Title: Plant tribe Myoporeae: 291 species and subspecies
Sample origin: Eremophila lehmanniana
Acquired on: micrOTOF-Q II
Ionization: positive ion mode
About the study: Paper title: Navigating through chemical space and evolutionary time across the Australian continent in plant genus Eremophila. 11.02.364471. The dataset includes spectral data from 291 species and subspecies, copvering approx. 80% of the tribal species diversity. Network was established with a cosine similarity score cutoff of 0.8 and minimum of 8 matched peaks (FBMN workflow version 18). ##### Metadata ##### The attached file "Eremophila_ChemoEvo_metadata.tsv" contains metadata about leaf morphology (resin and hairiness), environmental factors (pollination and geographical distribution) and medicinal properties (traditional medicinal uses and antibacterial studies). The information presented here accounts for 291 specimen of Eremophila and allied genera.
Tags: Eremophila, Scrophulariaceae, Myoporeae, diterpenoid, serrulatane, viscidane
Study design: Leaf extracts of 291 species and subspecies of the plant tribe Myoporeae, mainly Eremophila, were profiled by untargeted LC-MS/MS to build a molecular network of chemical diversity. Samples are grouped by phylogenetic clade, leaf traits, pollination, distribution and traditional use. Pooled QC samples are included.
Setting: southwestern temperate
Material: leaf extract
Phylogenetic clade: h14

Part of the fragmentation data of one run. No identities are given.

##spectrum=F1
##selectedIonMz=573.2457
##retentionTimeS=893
质荷比 相对强度
121.0308 13
163.0353 37
165.0530 18
181.0506 12
203.0686 20
203.1053 10
209.0513 11
221.0815 25
285.1882 6
313.1799 100
314.1866 20
331.1852 24
332.1876 16
373.1992 18
374.1977 6
385.1259 10
391.2062 12
477.2339 7
478.2491 7
493.2155 6
495.2354 28
496.2461 11

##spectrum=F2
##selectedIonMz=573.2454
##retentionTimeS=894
质荷比 相对强度
121.0297 6
123.0447 4
163.0436 6
164.0401 5
165.0561 11
181.0515 4
203.0694 14
207.0640 5
209.0432 11
221.0819 22
222.0832 5
229.0905 6
257.1197 8
313.1814 100
314.1850 26
331.1902 43
332.1929 12
373.1971 18
391.2122 9
477.2197 7
495.2368 43
496.2394 14

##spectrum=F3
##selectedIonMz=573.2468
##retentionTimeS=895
质荷比 相对强度
121.0262 4
123.0425 7
163.0391 4
165.0542 10
181.0518 4
203.0709 15
209.0447 7
221.0823 22
222.0849 4
257.1182 7
287.1962 8
313.1782 100
314.1824 21
331.1894 40
332.1935 9
373.2025 16
385.1250 4
391.2143 9
477.2202 6
478.2295 5
495.2348 48
496.2458 12

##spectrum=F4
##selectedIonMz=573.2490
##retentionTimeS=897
质荷比 相对强度
123.0455 4
163.0370 10
165.0544 17
203.0715 15
207.0612 5
209.0438 11
221.0819 23
222.0827 4
247.0926 4
257.1171 7
287.1969 8
313.1798 100
314.1855 24
331.1907 40
332.1917 12
373.1992 18
385.1163 4
391.2099 7
477.2259 7
495.2358 39
496.2329 20
497.2354 5

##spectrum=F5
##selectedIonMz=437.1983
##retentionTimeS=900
质荷比 相对强度
189.0558 8
203.0670 26
203.1183 12
205.0843 14
207.0645 11
221.0793 67
231.1417 9
257.1193 26
301.1762 11
313.1809 69
314.1820 8
315.1772 8
327.1429 8
331.1839 32
332.2509 13
357.1551 8
359.1840 100
360.1920 26
361.2037 62
373.2034 20
419.2065 27
420.2018 12

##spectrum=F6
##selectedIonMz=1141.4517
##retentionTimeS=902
质荷比 相对强度
163.0404 15
164.0377 2
331.1916 2
391.2097 5
493.2163 3
553.2419 13
554.2460 3
571.2501 100
572.2540 35
573.2594 7

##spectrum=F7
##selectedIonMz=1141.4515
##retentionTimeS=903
质荷比 相对强度
163.0376 16
391.2069 4
493.2159 3
553.2401 10
554.2386 4
571.2504 100
572.2529 32
573.2548 4

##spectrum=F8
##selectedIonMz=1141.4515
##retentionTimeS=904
质荷比 相对强度
163.0387 15
391.2058 3
511.2209 2
553.2432 11
554.2490 3
571.2507 100
572.2561 29
573.2536 5

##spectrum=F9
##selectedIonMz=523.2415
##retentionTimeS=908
质荷比 相对强度
103.0549 6
131.0488 100
132.0535 18
241.1233 4
297.1871 12
315.2208 6
317.1123 6

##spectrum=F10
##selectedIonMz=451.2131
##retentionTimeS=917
质荷比 相对强度
109.1040 8
203.0694 21
205.0770 6
207.0611 10
217.0810 6
219.0613 7
221.0812 73
222.0796 7
243.1088 6
243.1506 8
247.0930 11
257.1174 16
271.1620 6
287.1980 6
313.1799 69
314.1812 22
331.1873 40
332.1879 11
373.2003 100
374.2040 23
391.2074 17
433.2228 12

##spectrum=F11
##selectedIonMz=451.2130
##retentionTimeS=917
质荷比 相对强度
189.0538 6
201.0548 5
203.0711 21
207.0636 13
219.0668 5
221.0802 63
222.0832 7
229.0868 5
231.1004 5
235.0953 5
243.0997 5
247.0945 12
257.1166 18
313.1782 74
314.1842 18
331.1888 37
332.1918 9
373.2000 100
374.2054 24
391.2086 16
392.2122 5
433.2214 11

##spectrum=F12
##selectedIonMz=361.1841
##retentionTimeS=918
质荷比 相对强度
67.0533 39
81.0695 12
95.0861 11
109.1016 75
173.0604 10
175.0741 24
187.0721 14
191.0697 15
192.0784 18
193.0860 100
194.0860 13
203.1081 9
217.0869 26
217.1301 11
219.1024 12
231.1004 31
232.1206 13
233.1106 15
245.1177 17
301.1792 23
303.1907 29
303.2421 11

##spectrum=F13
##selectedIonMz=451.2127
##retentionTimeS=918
质荷比 相对强度
203.0694 20
205.0835 5
207.0659 10
219.0654 5
221.0809 62
222.0848 7
229.0848 4
247.0961 7
257.1167 16
275.1276 4
285.1841 4
287.1994 4
313.1788 80
314.1827 15
331.1880 35
332.1917 8
373.1996 100
374.2032 22
391.2107 14
392.2171 4
433.2182 9
434.2242 4

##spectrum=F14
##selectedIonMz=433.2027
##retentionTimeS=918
质荷比 相对强度
95.0849 8
201.0511 10
203.0679 100
204.0712 10
205.0837 14
207.0649 8
221.0808 71
222.0801 14
229.0856 15
231.1036 9
233.0746 8
243.1022 12
243.1369 9
245.1185 9
247.0847 8
257.1158 28
271.1651 10
285.1892 8
313.1786 62
314.1892 17
331.1910 30
373.1951 21

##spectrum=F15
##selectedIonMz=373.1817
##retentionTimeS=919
质荷比 相对强度
188.0766 6
189.0515 8
189.0853 9
201.0503 8
201.0892 10
203.0659 18
211.1159 6
212.1225 6
215.0672 13
219.0605 6
221.0851 9
229.0893 21
231.0975 8
243.1034 12
245.1180 10
247.0941 11
257.1176 18
257.1877 13
313.1794 100
314.1775 23
331.1916 15
332.1855 6

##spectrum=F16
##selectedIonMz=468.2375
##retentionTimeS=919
质荷比 相对强度
203.0688 12
207.0648 6
217.0804 5
221.0804 41
229.0821 6
237.0771 5
247.1009 7
257.1137 9
313.1759 53
314.1846 16
329.1780 9
331.1910 34
332.1930 6
373.2002 100
374.2006 24
389.1949 38
390.1924 13
391.2110 23
392.2144 9
433.2183 39
434.2243 14
451.2324 5

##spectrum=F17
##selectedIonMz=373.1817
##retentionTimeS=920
质荷比 相对强度
175.0631 9
187.0362 7
187.0677 7
189.0561 6
189.0958 12
201.0531 10
201.0937 6
203.0675 26
207.0705 9
215.1069 7
217.0812 11
221.0798 10
225.0898 6
229.0861 29
231.0981 11
243.1014 8
257.1104 17
257.1744 12
285.1860 7
313.1796 100
314.1801 24
331.1858 21

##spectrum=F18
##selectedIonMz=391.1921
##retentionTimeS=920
质荷比 相对强度
189.0564 21
201.0541 18
203.0722 58
204.0703 12
207.0664 23
217.0806 11
219.0656 18
221.0798 60
229.0849 23
231.0955 16
233.0806 11
243.0994 17
247.0943 17
248.1012 12
257.1156 22
285.1858 18
311.1649 18
313.1798 100
314.1813 19
331.1895 37
373.1982 69
374.2028 26

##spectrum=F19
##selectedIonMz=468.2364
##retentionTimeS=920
质荷比 相对强度
203.0696 6
207.0632 8
219.0610 7
221.0814 37
222.0850 5
243.1336 5
247.0989 5
257.1102 6
313.1777 39
314.1793 10
329.1763 9
331.1872 28
373.1973 100
374.2039 17
375.2033 5
389.1908 33
390.1980 6
391.2088 19
392.2113 6
433.2223 31
434.2211 9
451.2401 7

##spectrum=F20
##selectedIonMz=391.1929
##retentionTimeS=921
质荷比 相对强度
163.0355 10
189.0563 20
201.0511 20
203.0693 59
207.0639 34
217.0832 10
219.0655 21
221.0837 50
229.0842 36
231.1025 12
233.0796 10
243.1047 19
247.0999 31
249.1083 12
257.1188 22
271.1690 10
311.1649 10
313.1795 100
314.1773 22
331.1869 26
373.1972 73
374.2044 19

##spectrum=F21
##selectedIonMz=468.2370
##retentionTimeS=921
质荷比 相对强度
203.0685 6
207.0648 5
219.0623 6
221.0811 39
222.0933 5
237.0758 4
257.1126 9
287.1964 6
313.1783 47
314.1823 12
329.1719 8
331.1875 32
332.1901 5
373.1992 100
374.2046 15
389.1946 40
390.2019 7
391.2089 22
392.2112 7
433.2214 33
434.2300 9
451.2270 6

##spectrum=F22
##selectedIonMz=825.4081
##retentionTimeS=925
质荷比 相对强度
221.0777 5
318.1674 5
357.6682 5
373.1981 63
374.2141 12
375.2097 7
391.2102 14
392.2220 9
423.4433 6
431.2235 8
432.2559 6
433.2229 100
434.2221 37
449.2473 5
451.2251 77
452.2290 29
453.2440 9
544.8348 7
815.4673 5

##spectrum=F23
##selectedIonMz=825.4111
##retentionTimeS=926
质荷比 相对强度
221.0770 5
357.2123 3
373.1939 31
374.2196 10
375.2286 4
391.2132 14
392.2088 6
431.2241 3
431.2739 5
433.2182 100
434.2248 19
451.2311 58
452.2299 18
452.3105 7
520.1548 4
527.4435 4

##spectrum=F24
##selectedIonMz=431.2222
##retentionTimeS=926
质荷比 相对强度
109.1007 9
189.0532 12
189.0911 10
203.0698 99
205.0873 20
215.0740 11
217.0847 10
217.1120 10
221.0799 93
229.0899 13
231.1005 14
231.1394 10
243.1017 12
243.1351 10
245.1123 9
257.1161 50
285.1823 11
295.1752 9
313.1790 100
314.1859 17
331.1866 27
373.1972 20

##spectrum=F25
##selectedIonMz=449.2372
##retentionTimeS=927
质荷比 相对强度
203.0694 17
205.0840 6
207.0648 7
219.0649 4
221.0801 53
222.0836 4
229.0817 4
231.1006 4
233.0799 3
243.1328 4
247.0962 5
257.1160 12
275.1267 4
287.1996 3
313.1779 74
314.1818 8
331.1889 29
332.1933 4
373.1996 100
374.2024 13
391.2095 13
433.2201 9

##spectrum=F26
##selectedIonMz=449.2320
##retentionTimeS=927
质荷比 相对强度
203.0709 16
205.0865 5
207.0636 10
219.0667 4
221.0807 56
229.0878 4
231.1006 6
243.1032 4
245.1183 4
247.0965 6
257.1166 16
271.1650 4
275.1276 4
295.1694 4
297.1899 4
313.1786 76
314.1825 8
331.1897 34
373.2001 100
374.2040 11
391.2093 14
433.2191 9

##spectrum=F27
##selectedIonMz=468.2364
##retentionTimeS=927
质荷比 相对强度
203.0726 8
205.0798 4
207.0608 5
221.0787 39
235.1008 4
247.0957 5
257.1179 5
263.1300 3
287.1978 5
297.1905 4
313.1803 42
314.1877 7
331.1909 26
332.2091 4
373.1994 100
374.2009 24
389.1913 11
391.2051 21
392.2050 9
433.2201 32
434.2271 10
451.2327 6

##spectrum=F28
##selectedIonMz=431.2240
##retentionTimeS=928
质荷比 相对强度
95.0892 11
109.1010 14
187.0778 11
201.0619 10
203.0704 78
205.0858 20
207.0622 14
219.0618 9
221.0808 100
229.0856 24
231.1022 18
241.1552 12
243.1040 16
243.1410 11
245.1200 14
257.1171 35
271.1479 11
295.1691 14
313.1793 91
314.1870 15
331.1892 39
373.2038 22

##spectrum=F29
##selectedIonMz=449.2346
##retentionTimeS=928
质荷比 相对强度
201.0516 4
203.0695 19
205.0868 7
207.0639 8
219.0655 4
221.0811 53
222.0810 4
231.1016 4
235.0951 4
243.1057 4
245.1193 4
247.0947 8
257.1164 12
275.1306 5
297.1836 5
313.1780 79
314.1811 6
331.1883 36
373.1996 100
374.2017 12
391.2121 13
433.2196 9

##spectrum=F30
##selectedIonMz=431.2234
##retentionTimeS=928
质荷比 相对强度
189.0536 16
189.0882 13
201.0550 12
203.0712 81
204.0703 11
205.0855 27
215.0681 14
221.0805 75
229.0869 21
229.1178 13
231.0956 17
231.1260 12
243.0965 14
243.1311 18
245.1145 13
257.1155 43
271.1665 18
295.1679 14
297.1835 11
313.1785 100
331.1913 35
373.1999 30

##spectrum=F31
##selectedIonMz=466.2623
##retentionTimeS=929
质荷比 相对强度
203.0693 8
205.0846 7
207.0683 7
221.0814 42
245.1115 5
247.0937 6
257.1112 11
259.1430 5
297.1805 11
311.1822 6
313.1822 51
314.1825 8
315.1992 7
331.1892 24
357.2007 10
373.2005 100
374.1994 15
389.2013 8
391.2115 23
433.2191 33
434.2255 9
451.2300 6

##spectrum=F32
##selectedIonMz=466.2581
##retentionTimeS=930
质荷比 相对强度
131.0491 5
205.0854 7
207.0653 5
217.0878 6
219.0604 5
221.0812 26
229.0780 5
257.1209 6
297.1819 7
301.1771 5
313.1769 42
314.1765 6
315.1853 8
331.1902 24
332.1927 5
357.2084 7
373.1989 100
374.1992 11
389.1950 12
391.1984 22
433.2200 36
451.2277 12

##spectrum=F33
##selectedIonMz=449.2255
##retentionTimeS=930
质荷比 相对强度
203.0703 20
205.0829 6
207.0634 10
219.0619 4
221.0807 60
229.1208 4
233.0792 5
243.1304 5
245.1175 5
247.0915 9
257.1165 17
275.1272 6
287.1978 5
295.1728 6
297.1872 5
313.1798 80
314.1798 9
331.1913 30
373.1991 100
374.2020 10
391.2137 15
433.2208 8

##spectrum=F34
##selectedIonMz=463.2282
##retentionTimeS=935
质荷比 相对强度
95.1021 5
103.0530 14
131.0484 100
132.0572 18
147.0447 6
195.0825 5
198.0932 7
213.1154 5
223.1004 6
227.1374 6
313.1703 5
317.1248 5
431.0954 5

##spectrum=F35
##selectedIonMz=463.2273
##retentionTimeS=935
质荷比 相对强度
103.0538 10
131.0493 100
132.0493 19
147.0454 9
297.1808 5
314.1404 5

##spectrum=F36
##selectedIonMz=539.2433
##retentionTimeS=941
质荷比 相对强度
95.0884 4
145.0214 5
145.0528 4
147.0449 11
163.0388 100
164.0403 13
165.0431 4
171.1218 5
177.0468 5
281.1932 8
282.1863 6
313.3163 5
314.2797 4
331.1752 5
331.2110 4
341.2126 4
359.2093 4

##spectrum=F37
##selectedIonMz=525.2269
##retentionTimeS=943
质荷比 相对强度
119.0470 7
147.0446 100
148.0447 14
165.0521 5
301.1832 14
301.2758 4
302.1744 4
331.1806 4
411.3035 4
465.2221 12
466.2245 4

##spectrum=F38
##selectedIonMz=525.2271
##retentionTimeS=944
质荷比 相对强度
119.0475 3
147.0430 100
147.1330 2
148.0469 11
165.0511 4
233.0974 3
301.1840 8
391.1872 2
465.2214 11
466.2172 3

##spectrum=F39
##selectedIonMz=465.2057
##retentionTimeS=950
质荷比 相对强度
109.1020 10
131.0486 7
147.0433 100
148.0451 7
163.0388 5
165.0570 8
175.1140 4
193.0840 12
194.0954 4
201.0518 4
201.0884 5
217.0897 7
231.0998 5
231.1393 5
233.1157 5
246.1050 5
301.1791 16
301.2070 16
302.1837 5
319.1885 5
373.2014 6
387.2242 4

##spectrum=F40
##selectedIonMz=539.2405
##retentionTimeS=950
质荷比 相对强度
105.0346 13
109.1009 8
147.0431 39
163.0402 16
189.0914 8
203.0741 9
205.0853 36
215.0996 12
227.1393 15
229.1154 10
241.1274 11
241.1629 8
255.1295 10
255.1750 14
269.1899 11
297.1851 100
298.1913 20
315.1941 32
357.2035 41
358.2089 9
375.2152 33
521.2441 11

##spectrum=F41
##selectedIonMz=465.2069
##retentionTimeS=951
质荷比 相对强度
109.0986 12
131.0536 9
147.0440 100
147.1108 3
148.0487 11
149.0579 4
163.0392 5
165.0529 11
173.0584 3
175.1091 4
193.0867 13
217.0846 9
218.0865 5
227.1025 3
231.1014 11
245.1192 4
287.2596 3
301.1794 28
302.1844 6
319.1893 3
333.1843 3
373.2024 4

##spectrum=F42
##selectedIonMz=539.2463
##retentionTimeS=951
质荷比 相对强度
147.0426 34
163.0394 18
189.0914 10
205.0831 26
206.0897 9
215.1321 7
227.1394 16
241.1199 21
241.1523 13
253.1558 8
255.1645 9
269.1899 10
279.1712 10
297.1823 100
298.1898 20
315.1957 24
357.2026 61
357.2542 13
358.2093 16
375.2106 19
376.2386 7
521.2643 11

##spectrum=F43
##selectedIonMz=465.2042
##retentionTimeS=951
质荷比 相对强度
109.1008 3
119.0471 4
131.0482 2
147.0424 100
148.0480 13
163.0392 3
165.0543 8
185.1006 2
193.0818 6
205.0881 5
217.0877 8
218.0887 3
231.1045 6
283.1647 3
301.1762 27
302.1825 4
319.1887 3
319.2414 3
331.1916 2

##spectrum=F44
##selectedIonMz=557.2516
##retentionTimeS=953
质荷比 相对强度
107.0503 16
147.0451 12
149.0574 6
151.0372 19
203.0692 21
221.0817 19
222.0892 7
247.0925 10
297.1783 10
313.1777 100
314.1805 14
315.1897 8
331.1873 31
332.2007 7
357.2009 13
369.1273 8
373.2027 14
375.2328 9
391.2037 8
479.2404 32
480.2504 17
521.2510 8

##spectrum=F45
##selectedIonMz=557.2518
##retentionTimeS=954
质荷比 相对强度
107.0505 12
147.0455 8
151.0426 4
193.0427 5
203.0699 18
207.0612 6
221.0801 27
222.1102 5
229.0818 5
257.1150 4
313.1787 100
314.1826 20
331.1894 34
332.1933 9
357.2045 7
369.1264 10
373.1990 17
374.2056 4
391.2052 6
479.2422 40
480.2429 16
521.2507 4

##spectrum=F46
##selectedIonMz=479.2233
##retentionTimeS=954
质荷比 相对强度
131.0477 100
132.0550 6
149.0534 6
163.0419 10
189.0550 5
191.0953 5
203.0712 8
207.0651 21
207.1505 5
209.1038 6
211.1366 5
219.0670 8
313.1721 17
314.1869 7
331.1964 5
461.2067 5
463.2584 5

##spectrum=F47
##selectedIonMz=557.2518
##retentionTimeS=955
质荷比 相对强度
107.0487 21
147.0460 8
149.0592 5
151.0383 4
193.0506 4
203.0721 15
207.0598 4
221.0794 29
222.0827 5
257.1148 4
313.1784 100
314.1805 23
315.1819 4
331.1909 38
332.1945 10
369.1309 9
373.1964 19
374.2047 5
391.2074 8
479.2406 52
480.2441 14
497.2470 4

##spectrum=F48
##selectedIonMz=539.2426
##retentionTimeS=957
质荷比 相对强度
131.0484 100
132.0518 12
147.0430 5
163.0383 11
203.0661 12
205.1045 7
221.0839 13
297.1780 14
313.1782 46
314.1790 17
315.1870 7
329.1779 6
331.1920 23
332.2000 8
357.2019 7
373.1981 17
375.2263 8
391.2081 9
427.2461 8
461.2302 7
479.2448 7
503.2694 5

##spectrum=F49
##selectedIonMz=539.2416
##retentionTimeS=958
质荷比 相对强度
95.0828 3
103.0519 8
131.0486 100
132.0527 9
147.0448 3
163.0364 3
203.0699 3
205.0805 4
221.0795 12
257.1167 3
297.1831 5
313.1761 19
314.1852 4
331.1877 11
332.1895 3
357.1980 4
373.1997 4
373.2337 5
391.2081 3
427.2455 4
461.2235 5
479.2442 3

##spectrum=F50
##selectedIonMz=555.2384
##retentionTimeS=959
质荷比 相对强度
107.0481 20
131.0483 22
147.0417 10
149.0579 6
177.0528 41
193.0519 4
203.0683 16
207.0640 6
221.0791 24
247.0927 7
255.1574 4
257.1152 4
275.1240 4
313.1783 100
314.1795 16
331.1887 43
332.2014 4
369.1265 11
373.2038 17
391.2110 6
479.2369 51
480.2424 10

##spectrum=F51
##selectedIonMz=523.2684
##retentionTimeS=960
质荷比 相对强度
97.0666 25
115.0747 51
131.0487 33
203.0715 20
207.0630 17
221.0804 92
222.0847 21
233.0831 8
235.0948 12
245.1223 7
247.0948 11
257.1217 11
287.1979 10
313.1780 100
314.1818 21
317.1398 8
331.1861 71
332.2029 23
373.2005 29
374.2057 11
391.2072 13
427.2457 15

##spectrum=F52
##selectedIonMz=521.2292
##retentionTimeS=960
质荷比 相对强度
97.0640 12
103.0546 8
113.0553 7
115.0743 29
131.0490 100
184.0715 6
203.0681 16
207.0668 11
221.0811 61
222.0809 7
233.0709 5
245.0966 6
257.1125 8
257.1432 7
287.2022 7
313.1786 75
314.1836 8
331.1886 56
373.1982 33
391.2064 16
427.2490 13
445.3260 6

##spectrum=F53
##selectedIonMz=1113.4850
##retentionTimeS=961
质荷比 相对强度
131.0513 5
331.1929 3
392.2117 3
479.3006 3
521.2538 19
522.2598 8
523.2458 3
539.2622 100
540.2692 34
541.2682 7
557.2861 8

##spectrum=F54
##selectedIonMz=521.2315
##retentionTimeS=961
质荷比 相对强度
97.0660 13
111.0480 11
115.0733 34
131.0479 100
132.0568 17
203.0813 15
205.0856 10
207.0587 24
221.0814 77
247.0887 14
257.1154 12
261.1020 11
275.1294 14
287.2003 9
295.1786 11
313.1778 95
331.1876 75
332.2181 12
349.2047 7
373.2044 39
391.2119 16
427.2457 12

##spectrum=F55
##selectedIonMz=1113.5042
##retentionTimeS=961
质荷比 相对强度
131.0547 7
221.0683 4
373.2102 4
461.2265 4
480.2296 3
481.2204 3
521.2478 23
522.2462 4
523.2866 4
539.2634 100
540.2656 34
541.2645 6
541.3232 6
557.2742 5

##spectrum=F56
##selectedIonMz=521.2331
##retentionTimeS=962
质荷比 相对强度
69.0715 8
97.0639 14
111.0450 18
113.0599 8
115.0755 14
131.0486 100
132.0519 6
203.0700 15
205.0754 7
207.0611 9
221.0801 45
243.1267 6
247.1019 9
257.1123 9
275.1612 9
313.1786 61
314.1810 17
331.1896 36
332.1909 8
373.2030 22
391.2016 14
427.2523 7

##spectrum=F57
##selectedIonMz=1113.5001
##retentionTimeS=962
质荷比 相对强度
131.0462 5
479.2475 6
521.2435 21
521.3548 4
522.2452 7
539.2645 100
540.2658 27
541.2856 10
557.2698 9

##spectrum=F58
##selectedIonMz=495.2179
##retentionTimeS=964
质荷比 相对强度
69.0711 3
104.1050 10
131.0473 12
132.0674 4
145.0360 4
145.0752 4
177.0528 100
178.0589 10
184.0729 24
185.0726 5
193.0888 4
195.0643 6
217.0900 4
218.0962 3
221.0824 3
231.0982 6
283.1712 4
299.2006 3
301.1817 19
302.1733 5
477.2162 4

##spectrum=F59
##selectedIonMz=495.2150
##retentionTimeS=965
质荷比 相对强度
104.1058 34
105.1139 4
107.0472 5
131.0478 16
145.0302 12
169.0578 5
177.0541 100
178.0569 13
179.0681 4
184.0734 47
185.0809 5
191.1066 5
193.0832 9
195.0644 13
199.0666 4
217.0857 17
231.1023 6
301.1835 29
302.1732 5
413.7929 5
478.3299 5

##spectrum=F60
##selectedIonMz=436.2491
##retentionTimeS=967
质荷比 相对强度
95.0846 11
157.0976 8
173.0956 8
175.0724 10
189.0932 38
211.1450 17
213.1253 10
225.1316 12
225.1724 10
227.1256 11
239.1707 9
253.2026 10
263.1818 13
281.1884 100
282.1889 11
299.2020 33
341.2098 91
342.2098 27
359.2172 42
360.2238 14
401.2280 15
419.2353 9

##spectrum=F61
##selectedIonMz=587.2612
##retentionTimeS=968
质荷比 相对强度
137.0612 44
163.0398 6
177.0547 16
179.0703 51
180.0744 8
203.0674 19
207.0625 13
221.0805 39
223.0644 24
257.1126 7
285.1778 6
313.1780 74
314.1779 13
331.1895 39
332.1968 7
373.1948 21
391.2103 8
465.2434 8
491.2365 15
492.2375 8
509.2507 100
510.2510 33

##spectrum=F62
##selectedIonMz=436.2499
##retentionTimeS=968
质荷比 相对强度
95.0854 10
169.1144 9
173.0947 19
175.0764 13
189.0903 23
211.1621 13
213.1257 10
225.1568 14
227.1382 11
239.1775 13
253.1922 17
263.1753 10
281.1923 71
282.1922 20
299.2010 56
341.2076 100
342.2081 27
359.2183 47
360.2201 14
401.2292 9
402.2349 9
419.2484 9

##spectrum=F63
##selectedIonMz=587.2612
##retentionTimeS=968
质荷比 相对强度
137.0603 25
177.0534 19
179.0700 53
203.0720 17
207.0641 15
221.0794 36
223.0586 26
257.1172 8
287.1990 12
313.1775 69
314.1813 16
331.1890 34
332.1938 13
373.2000 21
374.1989 7
391.2147 6
447.2520 7
491.2303 11
492.2435 11
509.2531 100
510.2591 31
511.2552 7
